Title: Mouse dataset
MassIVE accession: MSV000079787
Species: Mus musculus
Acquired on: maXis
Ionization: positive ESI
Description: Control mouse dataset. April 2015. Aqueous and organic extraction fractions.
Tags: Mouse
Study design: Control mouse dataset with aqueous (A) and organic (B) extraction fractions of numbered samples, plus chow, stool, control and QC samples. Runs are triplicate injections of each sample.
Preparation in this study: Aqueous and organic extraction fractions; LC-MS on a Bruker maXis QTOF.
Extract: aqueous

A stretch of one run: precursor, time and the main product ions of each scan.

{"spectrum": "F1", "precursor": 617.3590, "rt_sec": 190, "mz": [125.9872,129.1037,253.1675,269.9389,329.9504,331.9516,349.9599,393.9735,399.2285,400.2301,413.9742,415.9747,455.9867,475.9919,477.9852,540.0081,558.0179,617.3591], "i": [13,16,19,15,11,18,11,16,18,12,30,13,18,13,19,70,22,100]}

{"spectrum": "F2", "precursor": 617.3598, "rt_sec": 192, "mz": [102.0577,211.1513,225.1231,240.1033,242.1526,253.1638,260.0865,331.9582,393.9678,399.2287,413.9741,456.2644,475.9871,477.9857,498.3047,540.0013,558.0167,617.3615], "i": [15,16,20,15,14,15,14,19,35,28,17,15,17,31,23,69,31,100]}

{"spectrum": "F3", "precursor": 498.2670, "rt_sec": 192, "mz": [102.0571,129.1022,136.0820,142.1211,146.0586,171.1136,172.1070,187.1430,230.1483,240.1299,244.1624,270.1414,281.1470,284.1246,310.1400,321.6914,324.1546,407.2177], "i": [21,69,22,34,20,24,22,100,20,42,25,32,19,20,23,26,21,22]}

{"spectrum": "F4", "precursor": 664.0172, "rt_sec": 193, "mz": [129.1029,143.1158,167.0805,171.1137,181.0936,187.1444,188.1464,212.1451,213.0836,240.1245,241.1402,327.1965,555.2509,592.3127,592.6420,592.9757,622.0300,629.3364], "i": [32,25,30,28,24,100,22,19,20,20,21,25,20,34,21,37,72,20]}

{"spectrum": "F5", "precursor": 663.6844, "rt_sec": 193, "mz": [106.0467,129.1002,171.1095,183.0749,187.1423,188.1464,199.1028,230.1455,280.0637,369.2201,438.2404,442.2294,559.9645,573.3260,592.3058,592.6478,622.0219,663.6922], "i": [11,17,15,11,100,22,12,15,9,10,14,11,9,9,24,20,28,16]}

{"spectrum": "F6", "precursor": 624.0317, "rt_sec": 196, "mz": [477.9885,540.0042,622.0286], "i": [5,13,100]}

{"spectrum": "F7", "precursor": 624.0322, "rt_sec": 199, "mz": [477.9879,540.0046,622.0282], "i": [4,12,100]}

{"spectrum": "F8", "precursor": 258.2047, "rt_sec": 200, "mz": [91.0635,108.0854,110.1015,114.0628,116.0610,121.0676,132.0460,138.1245,145.0628,154.0625,163.0533,187.0628,194.1904,196.0968,222.1819,240.1952,241.1961,258.2025], "i": [10,9,10,10,11,14,11,10,15,11,10,9,10,10,35,100,33,58]}

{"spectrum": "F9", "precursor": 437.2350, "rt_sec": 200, "mz": [91.0027,121.0710,129.1057,136.0736,149.0570,156.0763,167.0136,169.0931,171.0735,231.1327,254.1636,269.1218,282.0857,362.6676,385.2527,411.1954,435.2677,437.2325], "i": [8,13,13,13,9,17,11,9,11,9,9,12,8,8,10,9,10,100]}

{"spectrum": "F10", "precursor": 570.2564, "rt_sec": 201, "mz": [113.0701,129.1011,155.1191,161.0728,173.1274,189.0681,201.1227,215.0854,244.1117,245.0903,255.0778,272.1045,273.1073,281.1468,290.1165,343.1765,344.1801,371.1722], "i": [38,22,14,61,65,85,20,14,16,18,14,100,18,33,46,28,15,27]}

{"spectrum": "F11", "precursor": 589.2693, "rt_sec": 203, "mz": [130.0525,136.0746,142.0868,147.0778,157.1315,185.1271,185.1589,201.1220,202.0610,213.1219,226.1164,272.1175,383.0567,387.1996,429.1682,514.7715,564.2785,587.3475], "i": [19,20,21,20,100,68,28,20,20,30,25,20,20,26,20,25,23,20]}

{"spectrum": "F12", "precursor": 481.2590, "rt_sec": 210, "mz": [86.1112,115.0575,120.0793,129.1017,130.0456,157.1358,183.0632,195.1086,210.1035,213.1217,226.1133,227.0810,228.1035,269.1347,408.1942,416.1850,444.1776,481.2611], "i": [3,3,4,4,5,4,3,4,4,4,3,4,3,4,4,3,3,100]}

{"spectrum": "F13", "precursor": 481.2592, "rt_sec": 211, "mz": [110.0707,120.0795,129.1016,136.0738,139.0887,203.1005,229.1581,255.0336,322.1281,347.2130,353.2093,356.1553,377.1394,380.9832,407.6877,422.0412,434.1310,481.2593], "i": [7,7,10,7,8,8,8,6,6,5,7,7,5,6,5,6,6,100]}

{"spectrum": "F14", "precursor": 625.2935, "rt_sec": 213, "mz": [393.9704,475.9924,477.9883,540.0034,541.0078,558.0117,622.0278,623.0302], "i": [5,5,7,15,7,6,100,50]}

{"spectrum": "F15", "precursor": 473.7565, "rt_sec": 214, "mz": [112.0876,116.0731,130.0638,136.0771,144.0612,217.0778,219.1166,251.1134,263.1367,264.1345,293.1511,299.1694,328.6952,367.2553,400.2248,400.7183,425.2271,473.7556], "i": [22,21,22,25,29,22,22,29,59,29,32,23,28,26,42,40,38,100]}

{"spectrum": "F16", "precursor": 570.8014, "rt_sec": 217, "mz": [102.0567,110.0703,120.0788,129.1009,130.1035,136.0733,147.1116,175.1199,197.1282,201.0857,213.0847,215.1411,219.0763,226.1187,244.1288,275.2084,344.1243,345.1328], "i": [15,20,19,100,19,18,26,14,18,20,17,26,18,35,19,23,17,14]}

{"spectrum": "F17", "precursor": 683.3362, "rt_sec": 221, "mz": [110.0697,116.0717,129.1031,136.0679,159.0762,169.0943,216.1376,226.1235,240.1049,328.2005,340.2028,521.5580,534.2465,540.0196,622.0265,623.0363,644.8098,683.3299], "i": [18,19,39,18,17,15,15,16,15,17,19,15,14,20,100,19,14,17]}

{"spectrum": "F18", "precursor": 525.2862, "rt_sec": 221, "mz": [110.0677,120.0834,129.1022,171.1204,173.1256,191.0629,199.1064,213.1194,214.1264,240.1411,244.1264,258.1548,438.1750,443.2010,470.2003,477.2447,505.2710,525.2868], "i": [16,14,24,14,14,17,13,15,14,16,14,18,18,14,17,14,18,100]}

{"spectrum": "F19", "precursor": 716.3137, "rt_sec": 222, "mz": [102.0532,120.0822,129.1033,136.0748,141.0662,199.0696,199.1023,200.1410,201.1271,213.0878,226.1175,227.1038,228.1319,230.1052,235.1162,580.2636,655.2762,700.3118], "i": [30,30,100,45,38,27,35,35,49,43,28,58,29,29,34,27,34,28]}

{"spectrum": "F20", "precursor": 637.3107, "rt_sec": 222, "mz": [126.0520,129.1015,141.1039,181.0921,185.0954,198.1197,199.1030,209.0984,213.0836,226.1152,235.1113,240.1373,244.1292,325.1860,341.1284,602.0257,618.2334,632.3096], "i": [19,100,30,22,21,20,24,19,50,55,18,21,43,19,18,20,20,25]}

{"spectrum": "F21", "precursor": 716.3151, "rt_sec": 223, "mz": [129.1014,173.1304,185.1263,199.1072,212.1390,213.0847,219.0744,226.1186,227.1037,230.1134,235.1206,240.1320,244.1289,258.1036,303.1768,390.1635,544.2043,641.2560], "i": [100,25,24,51,42,42,26,42,78,26,38,32,29,33,25,35,31,24]}

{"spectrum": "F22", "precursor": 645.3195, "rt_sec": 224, "mz": [102.0557,110.0718,129.1014,130.0844,147.1119,181.1074,199.0694,199.1071,217.0755,240.1310,246.1824,400.2130,450.2083,498.2577,534.2592,549.6273,616.2893,645.3246], "i": [61,64,100,92,70,59,81,51,63,58,74,51,62,50,62,49,69,65]}

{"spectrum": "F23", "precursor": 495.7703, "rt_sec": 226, "mz": [103.0569,104.0509,110.0713,120.0781,129.0986,174.0599,199.0650,213.0960,240.1295,286.1864,287.1420,302.1410,319.1749,430.2436,432.2620,447.2662,448.2867,489.2761], "i": [50,46,47,59,100,73,57,50,65,54,49,51,80,82,49,92,68,47]}

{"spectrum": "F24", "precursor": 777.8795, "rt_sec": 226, "mz": [129.1013,133.0580,143.1193,159.0769,189.0850,201.0820,226.1183,227.0645,245.0755,258.1458,286.1000,288.1195,316.1123,341.1383,344.1279,387.1517,586.3258,614.2500], "i": [38,48,26,22,19,27,23,77,53,22,20,39,100,21,19,56,18,20]}

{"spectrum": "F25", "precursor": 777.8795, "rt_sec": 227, "mz": [129.1014,133.0577,159.0770,171.1132,183.0755,187.0713,189.0868,217.0829,227.0649,244.0892,244.1306,245.0737,288.1168,316.1129,369.1366,387.1496,388.1516,622.0240], "i": [28,24,14,13,20,22,13,30,47,23,16,41,29,100,17,48,14,12]}

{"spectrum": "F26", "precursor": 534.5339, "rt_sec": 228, "mz": [102.0549,120.0786,129.1013,130.0815,185.0926,185.1228,197.1262,207.1112,209.1016,213.0889,216.1345,226.1177,240.1325,244.1293,275.2092,343.1517,344.1247,492.2036], "i": [32,56,100,30,25,30,23,50,23,34,26,23,29,55,30,23,45,30]}

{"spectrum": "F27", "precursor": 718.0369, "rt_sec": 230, "mz": [120.0782,129.1018,130.1048,137.0828,173.1257,185.0874,213.0876,226.1170,231.1190,244.1258,252.1087,415.1586,543.2463,586.2559,622.0308,668.7850,711.7034,718.0339], "i": [15,100,22,11,12,19,16,20,12,29,11,19,14,14,13,12,11,16]}

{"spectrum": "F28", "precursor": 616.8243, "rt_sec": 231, "mz": [110.0731,129.1015,136.0716,153.1031,171.1100,179.0473,196.0579,203.1422,217.0795,227.1112,235.1197,240.1360,359.1579,452.2075,504.2598,540.0089,596.8007,616.8162], "i": [32,100,40,29,39,32,31,35,49,32,30,49,37,29,29,39,38,35]}

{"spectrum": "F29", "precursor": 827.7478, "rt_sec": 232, "mz": [129.1017,183.1470,185.0907,187.0718,211.1419,213.0870,215.1369,216.1327,217.0779,226.1179,240.1331,244.1275,258.1064,313.1863,344.1292,368.1946,544.2064,818.4235], "i": [100,13,9,10,9,11,8,15,13,31,16,18,10,14,9,8,10,8]}

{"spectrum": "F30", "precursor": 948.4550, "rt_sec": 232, "mz": [129.1020,188.0734,215.1423,227.0670,245.0730,286.1405,288.1154,298.1084,301.1448,316.1134,317.1095,373.1299,387.1485,388.1492,389.1611,502.1698,700.3298,948.4564], "i": [15,9,11,23,23,10,16,11,25,100,14,15,46,11,14,9,14,18]}

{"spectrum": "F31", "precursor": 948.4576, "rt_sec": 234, "mz": [143.1160,215.1021,217.0858,227.0640,230.1092,245.0751,258.1063,288.1192,301.1476,316.1121,317.1165,325.1603,369.1404,387.1502,388.1504,458.2211,815.3868,948.4714], "i": [11,13,12,33,10,25,10,25,11,100,15,18,11,69,12,12,11,19]}

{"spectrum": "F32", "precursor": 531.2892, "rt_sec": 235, "mz": [104.0528,110.0714,120.0774,129.1015,140.0810,158.0912,172.1145,187.0693,217.1004,245.0933,284.1298,286.1890,343.2019,360.2288,412.2145,447.2615,489.2735,531.2894], "i": [100,42,30,44,23,28,56,22,30,75,38,23,25,31,30,31,30,32]}

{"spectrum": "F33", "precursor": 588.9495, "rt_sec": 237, "mz": [110.0716,120.0797,129.1013,130.0641,187.1053,213.0880,226.1144,243.1291,244.1256,280.1225,383.7008,401.1540,421.1867,521.2615,545.1863,549.2636,558.0140,586.2629], "i": [30,32,100,31,35,54,38,36,63,31,49,38,39,31,30,39,32,30]}

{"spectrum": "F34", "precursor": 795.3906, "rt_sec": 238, "mz": [110.0713,129.1023,136.0757,185.0887,186.1203,187.0701,199.1102,201.1398,212.1001,247.1077,327.1270,328.1235,331.1709,344.1577,349.1740,509.2999,764.3201,795.3984], "i": [36,100,43,28,33,27,27,31,26,26,39,31,29,48,30,28,27,39]}

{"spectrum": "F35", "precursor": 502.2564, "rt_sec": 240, "mz": [104.0521,110.0718,120.0822,129.1012,157.1310,159.0894,197.1643,207.1096,209.0880,213.0853,215.1320,219.0781,235.1074,244.1286,260.1979,263.1012,296.1952,453.2220], "i": [16,17,41,100,29,22,16,29,33,18,18,20,23,42,17,17,16,16]}

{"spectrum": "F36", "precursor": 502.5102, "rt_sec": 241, "mz": [104.0518,113.0681,114.0539,120.0794,129.1018,147.1099,185.0912,197.1234,200.1393,207.1115,209.0894,213.0881,215.1386,219.0792,226.1171,244.1300,315.1637,468.7901], "i": [20,20,21,37,100,24,24,22,22,28,26,28,26,17,70,47,21,22]}

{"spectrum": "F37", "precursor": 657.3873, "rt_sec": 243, "mz": [110.0732,128.0696,129.0994,147.0752,185.1272,200.1391,201.1431,214.1205,228.1315,260.1600,341.2195,369.1700,398.2447,430.2557,431.2719,456.2043,484.7213,592.2242], "i": [19,18,29,35,20,100,21,20,66,28,32,19,28,20,22,18,19,21]}

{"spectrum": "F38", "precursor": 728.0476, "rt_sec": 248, "mz": [110.0721,129.1002,155.0810,177.0499,183.1455,233.1477,286.1730,326.1670,343.1934,425.1667,455.7480,512.2748,685.3364,704.3616,712.8560,713.3643,713.8542,722.0468], "i": [32,47,36,35,29,69,48,48,49,29,43,34,100,28,40,78,33,30]}

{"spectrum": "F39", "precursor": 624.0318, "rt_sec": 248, "mz": [477.9877,540.0045,622.0284], "i": [4,11,100]}

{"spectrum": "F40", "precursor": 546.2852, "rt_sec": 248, "mz": [116.0673,120.0854,129.1019,132.0997,171.0721,183.1479,209.0861,217.1070,226.1574,233.1480,244.0915,249.1464,263.1363,277.1416,320.1569,343.6704,370.2014,414.2293], "i": [49,43,82,72,48,77,54,42,46,82,60,43,55,100,60,52,41,43]}

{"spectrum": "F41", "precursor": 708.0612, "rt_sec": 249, "mz": [129.1024,136.0737,156.0765,173.0890,181.0955,185.1243,197.1245,200.1379,207.1135,213.0880,226.1192,227.1010,228.1282,240.1341,244.1281,279.1001,354.1667,455.2147], "i": [100,51,26,20,26,27,22,28,27,40,22,57,21,21,26,23,27,40]}

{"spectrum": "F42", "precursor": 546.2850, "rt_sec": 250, "mz": [110.0692,112.0853,120.0839,129.1012,173.0899,211.1412,215.1398,226.1589,244.0904,249.1427,286.1448,294.1669,326.1653,339.2393,381.2708,407.2479,432.7444,503.7897], "i": [59,46,49,56,88,45,48,69,81,44,41,100,49,50,51,72,43,51]}

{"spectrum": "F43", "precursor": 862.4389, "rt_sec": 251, "mz": [112.0853,129.1008,141.1039,164.0816,175.1273,287.1354,332.1256,361.1455,369.1011,590.5447,605.5005,649.9413,741.0441,757.3664,757.9835,803.6638,807.1150,862.4401], "i": [7,8,8,6,7,7,6,6,6,6,6,8,6,7,6,7,8,100]}

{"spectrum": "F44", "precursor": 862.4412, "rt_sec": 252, "mz": [129.0984,200.1369,226.1525,263.1446,277.1504,287.1410,298.1797,345.2133,442.2498,631.2988,647.3359,731.2220,807.0245,842.4653,844.4197,858.4829,860.3074,862.4365], "i": [12,20,10,9,11,11,9,10,10,11,9,9,9,13,10,12,12,100]}

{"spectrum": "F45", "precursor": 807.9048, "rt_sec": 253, "mz": [129.1007,133.0612,213.1209,215.1369,227.0974,254.1414,438.1499,551.1924,573.3032,636.3358,644.0016,651.1805,686.3965,691.8525,700.8298,700.8709,774.3167,807.9049], "i": [45,22,24,100,30,20,18,18,18,19,20,18,18,21,20,21,18,86]}

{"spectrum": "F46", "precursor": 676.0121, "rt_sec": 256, "mz": [110.0717,129.1001,133.0614,173.0921,183.1478,187.1438,223.1538,224.1589,226.1522,233.1475,244.0908,251.1486,326.1696,396.1988,529.2385,530.2425,634.8160,635.3135], "i": [43,24,22,27,20,19,100,24,34,60,26,79,30,21,73,26,23,21]}

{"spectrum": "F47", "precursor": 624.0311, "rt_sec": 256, "mz": [477.9873,540.0057,622.0283], "i": [4,10,100]}

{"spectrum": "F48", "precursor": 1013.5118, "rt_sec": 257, "mz": [138.0626,223.1530,233.1457,251.1481,358.1075,397.2012,432.2425,529.2340,530.2397,583.1734,757.4149,797.3803,847.9150,861.4497,861.9125,874.9385,1004.0018,1013.5148], "i": [25,40,24,63,21,27,27,100,31,22,23,38,21,23,20,21,21,83]}

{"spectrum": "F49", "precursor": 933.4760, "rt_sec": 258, "mz": [215.1102,223.1604,226.1573,240.1360,302.1456,447.1928,495.1914,509.2704,615.2756,616.2871,622.0424,656.2432,668.7163,799.3428,858.7108,915.4879,927.4457,933.4769], "i": [6,6,6,6,6,6,7,6,6,6,6,5,5,6,5,7,5,100]}

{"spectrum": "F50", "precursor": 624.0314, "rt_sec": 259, "mz": [477.9876,540.0041,558.0162,622.0289], "i": [5,12,4,100]}

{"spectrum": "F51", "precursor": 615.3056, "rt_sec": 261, "mz": [110.0709,128.1105,129.1019,130.0652,136.0739,137.0927,171.1107,173.1271,201.1193,206.1117,207.1104,217.0779,285.1270,314.1402,326.1476,399.7185,548.5957,595.3079], "i": [37,26,62,30,44,26,57,100,31,28,32,31,30,36,26,28,28,27]}

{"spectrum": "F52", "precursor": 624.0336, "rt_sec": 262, "mz": [477.9887,540.0042,622.0289], "i": [5,11,100]}

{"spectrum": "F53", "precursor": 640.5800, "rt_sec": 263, "mz": [101.0750,110.0698,129.1027,154.0824,157.1324,185.0936,185.1264,186.1255,226.1181,229.1566,283.1446,287.1300,302.1472,376.2089,401.1762,494.2202,581.3504,602.0265], "i": [33,55,64,28,67,40,78,38,31,29,30,30,100,30,28,35,30,49]}

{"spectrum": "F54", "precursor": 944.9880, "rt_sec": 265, "mz": [211.1396,226.1524,233.1476,244.0907,249.1568,277.1547,326.1707,343.1938,392.1781,730.4133,740.3970,748.9005,749.4128,757.3977,792.8870,819.4161,878.9180,944.9801], "i": [41,78,81,68,100,49,47,43,48,37,76,50,43,43,50,41,42,82]}

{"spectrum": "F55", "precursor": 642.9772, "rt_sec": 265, "mz": [120.0816,129.1036,136.0746,139.1229,185.0870,185.1310,186.1281,199.1794,213.0819,249.1611,302.1483,344.1416,355.1552,381.1546,567.2726,602.0215,622.0260,638.8552], "i": [53,43,70,41,45,48,52,40,59,49,94,41,49,44,43,100,46,45]}

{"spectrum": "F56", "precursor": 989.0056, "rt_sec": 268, "mz": [104.0531,143.1175,173.0890,183.0795,185.0935,201.1257,245.0957,286.1412,341.1862,348.0592,363.1682,560.8504,584.2792,604.1009,775.3806,956.9570,986.8304,989.0073], "i": [23,31,25,26,23,26,37,20,29,21,22,22,22,20,22,22,28,100]}

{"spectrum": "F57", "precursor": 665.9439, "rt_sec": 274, "mz": [102.0528,110.0729,120.0807,129.0998,136.0750,143.1179,187.1038,195.1115,199.0734,224.1396,261.0875,327.1347,331.1187,353.0917,403.1814,447.1843,610.2205,622.0213], "i": [22,24,39,37,26,23,29,20,24,23,23,25,20,20,27,23,21,100]}

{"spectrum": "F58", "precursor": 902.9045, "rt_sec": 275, "mz": [120.0795,133.0598,196.1436,197.1269,214.1548,224.1381,242.1491,277.1160,372.1902,389.2170,500.2508,501.2422,518.2625,643.7708,644.2766,770.8411,893.9028,902.8972], "i": [38,26,28,46,100,35,51,38,16,19,23,25,33,22,20,16,21,29]}

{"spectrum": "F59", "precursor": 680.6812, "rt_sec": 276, "mz": [110.0703,129.1042,136.0739,146.1164,184.1393,216.0930,223.1536,226.1545,244.0879,247.1648,251.1489,252.1544,257.1472,525.2507,529.2426,622.0240,626.2996,635.3306], "i": [38,23,36,37,18,23,37,19,19,38,31,21,19,18,45,100,24,25]}

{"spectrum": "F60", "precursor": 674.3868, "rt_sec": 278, "mz": [120.0827,129.1012,143.1202,150.0581,171.1116,187.1076,199.1814,227.1738,260.1064,261.0878,278.1151,284.1939,285.1985,299.1691,324.2285,369.2833,412.2406,674.3853], "i": [30,53,27,27,38,22,52,43,24,36,100,93,24,55,23,45,29,32]}
